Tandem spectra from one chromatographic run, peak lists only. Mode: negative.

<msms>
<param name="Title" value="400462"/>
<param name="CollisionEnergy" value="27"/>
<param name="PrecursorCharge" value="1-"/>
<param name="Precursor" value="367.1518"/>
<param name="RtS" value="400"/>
<masses>150.1229 162.9012 169.9586 177.8172 183.8393 199.0068 218.9957 222.9968 248.9889 249.1318 259.9810 266.9762 288.1663 288.8460 290.9722 298.9819 304.9843 305.9824 320.9379 346.9857 367.1508</masses>
<heights>0.01 0.03 0.07 0.04 0.02 0.02 0.02 0.04 0.02 0.01 0.01 0.03 0.03 0.02 0.01 0.02 0.01 0.03 0.01 0.01 1.00</heights>
</msms>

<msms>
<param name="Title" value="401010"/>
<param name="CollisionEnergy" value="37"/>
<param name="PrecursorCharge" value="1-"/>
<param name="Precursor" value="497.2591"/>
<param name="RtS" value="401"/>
<masses>113.0232 152.9735 189.0122 258.9939 265.1080 292.9870 304.9910 314.9565 315.0035 315.0193 315.1923 316.1947 334.9787 340.9651 345.2025 346.2058 352.9511 367.1092 369.1650 383.2552 413.2592 414.2657</masses>
<heights>0.44 0.32 0.34 0.31 0.35 0.30 0.35 0.49 0.38 0.31 0.30 0.36 0.38 0.29 1.00 0.29 0.33 0.40 0.67 0.29 0.59 0.29</heights>
</msms>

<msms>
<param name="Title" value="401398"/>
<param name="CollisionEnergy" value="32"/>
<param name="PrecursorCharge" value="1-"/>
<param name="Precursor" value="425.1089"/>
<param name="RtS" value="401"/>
<masses>367.1507 368.1528 369.1669 370.1705</masses>
<heights>0.51 0.11 1.00 0.27</heights>
</msms>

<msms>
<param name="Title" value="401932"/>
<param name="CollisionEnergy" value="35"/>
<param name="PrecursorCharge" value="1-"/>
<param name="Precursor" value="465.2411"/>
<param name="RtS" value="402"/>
<masses>100.9311 113.0189 116.9267 156.8941 157.0058 169.0284 204.9401 224.9445 256.9735 264.9800 266.9805 275.0026 278.9825 281.0001 291.0164 298.9879 302.9791 360.9707 369.1409 369.1701 411.1732 465.2413</masses>
<heights>0.16 0.90 0.19 0.17 0.20 0.15 0.15 0.15 0.19 0.23 0.47 0.15 0.19 0.21 0.23 0.22 0.19 0.22 0.18 0.29 0.22 1.00</heights>
</msms>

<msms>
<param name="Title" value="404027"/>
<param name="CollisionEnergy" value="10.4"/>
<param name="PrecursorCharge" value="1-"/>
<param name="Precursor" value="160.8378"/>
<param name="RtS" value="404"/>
<masses>118.0193 119.0070 122.8696 122.9730 142.9882 143.0074 160.8368</masses>
<heights>0.05 0.16 0.20 0.23 0.25 0.07 1.00</heights>
</msms>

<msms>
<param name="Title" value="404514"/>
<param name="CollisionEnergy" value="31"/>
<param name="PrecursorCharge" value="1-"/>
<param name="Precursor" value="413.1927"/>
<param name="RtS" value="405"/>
<masses>140.9916 142.9862 166.8275 202.9917 205.0116 212.9930 228.9820 283.1682 286.9911 302.9767 306.9633 312.9861 314.9759 315.0151 326.9799 328.9115 328.9678 334.9717 352.9724 356.9739 394.9645 413.1929</masses>
<heights>0.06 0.08 0.05 0.05 0.07 0.08 0.06 0.07 0.10 0.07 0.08 0.06 0.09 0.06 0.07 0.06 0.10 0.10 0.06 0.10 0.05 1.00</heights>
</msms>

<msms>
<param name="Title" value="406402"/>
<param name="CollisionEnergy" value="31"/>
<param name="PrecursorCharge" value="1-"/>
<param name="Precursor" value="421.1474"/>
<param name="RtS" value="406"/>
<masses>102.9949 112.9790 134.9304 194.9678 201.0103 207.0038 228.9788 234.9923 245.0023 266.9554 277.9789 280.9823 281.2041 298.9776 299.0943 306.9778 316.9821 318.9692 355.1649 367.1165 367.1488 367.2212</masses>
<heights>0.15 0.17 0.22 0.28 0.18 0.14 0.28 0.12 0.13 0.30 0.22 0.15 0.15 0.20 0.12 0.27 0.17 0.16 0.24 0.61 1.00 0.19</heights>
</msms>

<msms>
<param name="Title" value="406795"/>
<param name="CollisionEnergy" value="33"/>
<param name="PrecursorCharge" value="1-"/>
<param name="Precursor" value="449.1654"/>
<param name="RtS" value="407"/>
<masses>116.9932 150.9914 155.0071 240.9840 241.1019 249.9139 256.9806 264.9863 266.9629 266.9868 269.0066 270.9697 278.9699 280.9719 282.9706 284.9814 286.9937 304.9988 331.1837 341.9108 368.9715 388.9733</masses>
<heights>0.44 0.43 0.41 1.00 0.39 0.76 0.79 0.83 0.47 0.45 0.40 0.46 0.46 0.48 0.44 0.47 0.70 0.42 0.74 0.48 0.44 0.44</heights>
</msms>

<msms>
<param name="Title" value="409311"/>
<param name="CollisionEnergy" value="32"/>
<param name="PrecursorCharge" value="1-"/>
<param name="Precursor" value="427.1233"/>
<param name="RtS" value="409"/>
<masses>367.1487 369.1664 370.1287 370.1697 371.1637 427.1284</masses>
<heights>0.05 1.00 0.05 0.19 0.06 0.05</heights>
</msms>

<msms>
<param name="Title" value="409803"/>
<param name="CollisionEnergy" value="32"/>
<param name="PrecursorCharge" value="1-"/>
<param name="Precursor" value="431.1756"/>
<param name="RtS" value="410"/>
<masses>130.9879 160.8194 160.8376 162.8126 162.8347 180.9848 187.0928 205.1588 235.9875 240.9855 241.9740 266.9820 269.0146 278.9816 282.9773 294.9681 324.9875 347.1686 367.1541 367.2221 371.1760 372.9276</masses>
<heights>0.32 0.54 0.79 0.24 1.00 0.32 0.38 0.20 0.22 0.34 0.27 0.30 0.23 0.20 0.30 0.26 0.28 0.24 0.43 0.40 0.21 0.31</heights>
</msms>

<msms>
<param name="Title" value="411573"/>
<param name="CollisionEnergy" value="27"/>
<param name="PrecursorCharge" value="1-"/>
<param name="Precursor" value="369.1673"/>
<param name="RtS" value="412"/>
<masses>121.0267 142.8223 179.0459 213.9953 214.9753 234.9832 258.0812 259.0947 262.9877 282.9702 328.9589 369.1672</masses>
<heights>0.01 0.01 0.01 0.01 0.01 0.01 0.01 0.01 0.01 0.01 0.01 1.00</heights>
</msms>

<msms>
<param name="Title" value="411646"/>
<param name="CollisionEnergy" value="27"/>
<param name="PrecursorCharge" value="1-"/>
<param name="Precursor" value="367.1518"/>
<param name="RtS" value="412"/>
<masses>155.8115 155.8724 158.8381 161.9337 165.9295 170.9853 191.0182 204.9691 213.1456 216.9855 254.9582 264.9167 282.9739 288.9882 290.9519 313.1379 318.9714 330.9722 347.0011 353.1331 354.1087 367.1512</masses>
<heights>0.01 0.02 0.02 0.02 0.07 0.01 0.04 0.01 0.01 0.02 0.02 0.01 0.03 0.03 0.04 0.02 0.01 0.03 0.02 0.01 0.01 1.00</heights>
</msms>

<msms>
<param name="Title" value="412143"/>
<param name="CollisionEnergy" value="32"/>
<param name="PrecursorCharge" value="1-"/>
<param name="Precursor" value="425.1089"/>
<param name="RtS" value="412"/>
<masses>367.1492 368.1548 369.1651 370.1703</masses>
<heights>0.34 0.10 1.00 0.25</heights>
</msms>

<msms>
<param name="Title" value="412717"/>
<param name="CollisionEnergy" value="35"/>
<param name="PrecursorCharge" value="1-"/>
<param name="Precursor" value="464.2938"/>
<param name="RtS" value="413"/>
<masses>113.0187 154.8964 155.9037 156.8967 254.9978 278.9800 280.9554 280.9805 282.9945 300.9874 302.9799 304.9684 342.9752 356.9659 369.1349 369.1637 384.9687 400.2837 401.2795 402.2936 420.2825 464.2925</masses>
<heights>0.19 0.09 0.15 0.07 0.08 0.10 0.07 0.08 0.07 0.10 0.11 0.07 0.06 0.07 0.08 0.10 0.08 0.10 0.07 0.17 0.07 1.00</heights>
</msms>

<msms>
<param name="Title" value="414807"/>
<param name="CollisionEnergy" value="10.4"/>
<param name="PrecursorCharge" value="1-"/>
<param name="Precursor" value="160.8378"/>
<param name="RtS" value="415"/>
<masses>111.0810 116.9173 118.0231 120.0517 140.9948 142.9244 143.8459 160.8369</masses>
<heights>0.04 0.01 0.07 0.08 0.04 0.04 0.07 1.00</heights>
</msms>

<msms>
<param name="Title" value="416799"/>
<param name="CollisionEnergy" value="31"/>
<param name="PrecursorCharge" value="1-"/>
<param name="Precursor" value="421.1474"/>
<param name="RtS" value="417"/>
<masses>120.9731 123.0773 180.9847 197.9227 200.9787 216.9856 222.9875 232.0779 239.0064 246.9494 266.9357 266.9622 278.9803 282.9803 292.9677 295.0154 314.9781 321.9741 324.9851 367.1213 367.1503 380.9683</masses>
<heights>0.13 0.22 0.15 0.12 0.12 0.20 0.12 0.17 0.12 0.22 0.14 0.31 0.30 0.22 0.18 0.24 0.18 0.17 0.14 0.12 1.00 0.18</heights>
</msms>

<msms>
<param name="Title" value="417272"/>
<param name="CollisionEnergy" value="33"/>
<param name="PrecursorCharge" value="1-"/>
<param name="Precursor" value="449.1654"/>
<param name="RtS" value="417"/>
<masses>100.0798 112.9837 115.0576 133.1730 172.9996 179.1024 224.9906 228.9861 240.9807 241.0047 251.9868 266.9756 278.9786 284.9883 294.9634 296.0162 306.9774 314.9582 316.9227 340.9838 364.9807 368.9854</masses>
<heights>0.36 0.45 0.51 0.96 0.52 0.55 0.36 0.49 0.36 0.46 0.38 0.70 0.47 0.65 0.41 0.32 1.00 0.36 0.32 0.43 0.32 0.39</heights>
</msms>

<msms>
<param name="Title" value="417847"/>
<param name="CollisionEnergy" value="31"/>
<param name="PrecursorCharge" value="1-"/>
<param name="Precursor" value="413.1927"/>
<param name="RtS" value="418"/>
<masses>114.9789 134.8781 154.9899 181.0045 220.9789 220.9975 243.1721 256.9815 266.9813 268.9795 268.9955 278.9842 288.9821 290.9807 296.9744 306.9759 312.9862 332.9940 354.9612 374.9880 392.9529 413.1912</masses>
<heights>0.08 0.06 0.07 0.11 0.08 0.08 0.08 0.07 0.07 0.12 0.08 0.08 0.09 0.08 0.11 0.08 0.14 0.08 0.07 0.08 0.07 1.00</heights>
</msms>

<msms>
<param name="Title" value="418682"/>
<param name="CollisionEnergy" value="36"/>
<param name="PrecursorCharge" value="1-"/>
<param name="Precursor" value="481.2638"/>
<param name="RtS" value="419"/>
<masses>170.8790 170.9710 172.8752 172.9981 208.8511 236.9783 242.9713 266.9787 272.9930 278.9956 285.0123 288.9823 290.9812 296.9877 318.9385 340.9778 367.1155 367.1544 369.0974 369.1654 427.2070 446.2719</masses>
<heights>0.41 0.12 0.44 0.13 0.25 0.14 0.20 0.18 0.18 0.15 0.13 0.14 0.20 0.28 0.16 0.19 0.24 0.68 0.22 1.00 0.21 0.15</heights>
</msms>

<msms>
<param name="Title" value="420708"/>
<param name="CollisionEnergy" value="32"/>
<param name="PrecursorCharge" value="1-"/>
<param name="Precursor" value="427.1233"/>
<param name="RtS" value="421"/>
<masses>367.1530 369.1676 370.1692 371.1688</masses>
<heights>0.09 1.00 0.23 0.07</heights>
</msms>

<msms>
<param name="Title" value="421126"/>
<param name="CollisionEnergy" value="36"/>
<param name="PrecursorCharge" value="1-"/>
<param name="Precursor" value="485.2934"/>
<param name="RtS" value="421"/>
<masses>136.9646 140.9917 149.0848 156.9044 170.8814 170.9815 203.1394 240.9840 254.9766 264.9851 300.9847 302.9625 302.9768 303.9454 303.9877 322.9819 342.9804 367.1525 369.1665 370.1696 427.2035 443.0877</masses>
<heights>0.10 0.08 0.08 0.08 0.22 0.09 0.08 0.08 0.10 0.10 0.10 0.19 0.16 0.07 0.12 0.12 0.11 0.12 1.00 0.25 0.28 0.13</heights>
</msms>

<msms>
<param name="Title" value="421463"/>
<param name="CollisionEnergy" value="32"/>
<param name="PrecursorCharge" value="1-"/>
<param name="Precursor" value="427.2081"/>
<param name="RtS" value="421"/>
<masses>369.1667 370.1682 371.1648 372.1646 427.2076</masses>
<heights>1.00 0.23 0.06 0.03 0.75</heights>
</msms>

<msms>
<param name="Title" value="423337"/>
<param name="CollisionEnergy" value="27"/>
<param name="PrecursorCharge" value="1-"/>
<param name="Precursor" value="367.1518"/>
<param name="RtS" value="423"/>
<masses>112.9681 158.8821 160.8941 163.0571 168.8034 170.9670 171.1399 174.9211 175.8502 178.9901 259.9249 270.9698 307.2368 308.9826 323.9885 326.9725 328.9714 328.9907 332.9749 346.9575 349.0012 367.1516</masses>
<heights>0.04 0.03 0.02 0.06 0.08 0.02 0.02 0.06 0.04 0.03 0.02 0.03 0.03 0.02 0.02 0.02 0.06 0.04 0.02 0.04 0.04 1.00</heights>
</msms>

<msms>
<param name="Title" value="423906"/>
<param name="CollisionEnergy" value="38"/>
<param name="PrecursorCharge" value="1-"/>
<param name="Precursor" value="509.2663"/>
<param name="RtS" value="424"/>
<masses>112.0149 113.0207 114.9202 204.9859 241.0046 260.9934 262.9655 278.9840 284.9884 304.9724 304.9972 308.9916 323.9774 326.9762 333.2360 334.9474 348.9839 377.9813 384.9662 393.2343 491.2574 509.2672</masses>
<heights>0.07 1.00 0.06 0.07 0.06 0.06 0.06 0.07 0.06 0.05 0.08 0.08 0.07 0.08 0.06 0.06 0.08 0.07 0.06 0.05 0.06 0.69</heights>
</msms>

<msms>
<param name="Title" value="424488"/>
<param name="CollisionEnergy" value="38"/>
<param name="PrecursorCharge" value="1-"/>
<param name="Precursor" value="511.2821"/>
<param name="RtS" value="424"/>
<masses>113.0196 113.0512 114.0248 115.0019 116.0063 128.8959 157.0089 160.9789 260.9482 270.9905 282.9837 284.9943 300.9825 304.9976 308.9740 314.9281 333.2393 344.0065 348.9649 348.9988 368.9781 511.2777</masses>
<heights>0.46 0.09 0.09 0.11 0.12 0.10 0.14 0.11 0.10 0.10 0.10 0.09 0.10 0.17 0.08 0.15 0.09 0.10 0.10 0.09 0.16 1.00</heights>
</msms>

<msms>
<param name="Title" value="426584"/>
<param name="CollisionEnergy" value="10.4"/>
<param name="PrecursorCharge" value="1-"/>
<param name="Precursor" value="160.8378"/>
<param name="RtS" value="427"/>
<masses>114.9938 116.8947 116.9136 118.9797 129.8580 160.8381</masses>
<heights>0.09 0.12 0.15 0.10 0.13 1.00</heights>
</msms>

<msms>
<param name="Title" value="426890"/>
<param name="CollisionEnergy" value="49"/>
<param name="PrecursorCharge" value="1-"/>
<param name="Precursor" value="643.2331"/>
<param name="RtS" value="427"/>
<masses>112.9794 116.9927 137.0202 143.0398 160.8371 168.0567 177.0715 218.9496 224.9876 250.0174 250.9288 293.0331 298.9518 304.9586 326.0088 350.9771 354.6863 357.9788 362.9650 391.0704 397.2522 497.1031</masses>
<heights>0.65 0.99 0.42 0.65 0.73 0.66 0.48 0.41 0.45 0.41 0.52 0.46 0.75 0.74 0.90 0.42 0.67 1.00 0.52 0.43 0.71 0.84</heights>
</msms>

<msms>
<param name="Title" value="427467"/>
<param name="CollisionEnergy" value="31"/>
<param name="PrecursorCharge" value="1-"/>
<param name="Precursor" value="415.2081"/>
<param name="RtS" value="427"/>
<masses>138.9763 143.9796 160.9827 184.9997 216.9588 228.9857 238.9716 240.9842 248.9887 252.9842 266.9783 282.9807 284.9792 290.9374 290.9810 314.9799 326.9786 331.2120 338.9744 376.9288 394.9741 415.2087</masses>
<heights>0.04 0.04 0.06 0.05 0.06 0.10 0.04 0.07 0.04 0.06 0.09 0.04 0.04 0.04 0.13 0.07 0.05 0.04 0.05 0.04 0.04 1.00</heights>
</msms>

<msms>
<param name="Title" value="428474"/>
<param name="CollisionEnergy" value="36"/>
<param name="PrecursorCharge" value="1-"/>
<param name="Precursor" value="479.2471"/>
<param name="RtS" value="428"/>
<masses>152.9892 162.8299 170.8790 172.8748 206.8555 208.8520 246.9963 255.2279 256.9802 257.1986 268.9860 276.9858 278.9785 290.9594 290.9768 292.9922 314.9841 318.9749 322.9866 367.1549 369.1678 446.2849</masses>
<heights>0.13 0.14 1.00 0.37 0.16 0.21 0.13 0.15 0.12 0.11 0.12 0.15 0.17 0.22 0.23 0.10 0.18 0.25 0.10 0.12 0.11 0.11</heights>
</msms>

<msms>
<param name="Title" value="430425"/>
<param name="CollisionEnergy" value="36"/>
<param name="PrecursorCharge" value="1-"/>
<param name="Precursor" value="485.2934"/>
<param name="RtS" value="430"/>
<masses>141.0134 172.8487 183.0115 216.8842 263.9935 276.9694 302.9839 303.9817 322.9578 322.9826 323.9891 332.9879 340.9782 367.1479 369.1675 370.1696 404.9751 427.1649 427.2083 428.2095 429.1838 429.2099</masses>
<heights>0.24 0.21 0.23 0.31 0.19 0.23 0.50 0.18 0.18 0.19 0.21 0.32 0.27 0.27 0.90 0.50 0.26 0.30 1.00 0.30 0.18 0.17</heights>
</msms>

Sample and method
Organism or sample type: Homo sapiens
MS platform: Agilent 6550 QTOF
Material: follicular fluid
Clinical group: unexplained infertility
Method: RPLC negative mode
This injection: sample source: Follicular fluid; fertility status: UI
Title: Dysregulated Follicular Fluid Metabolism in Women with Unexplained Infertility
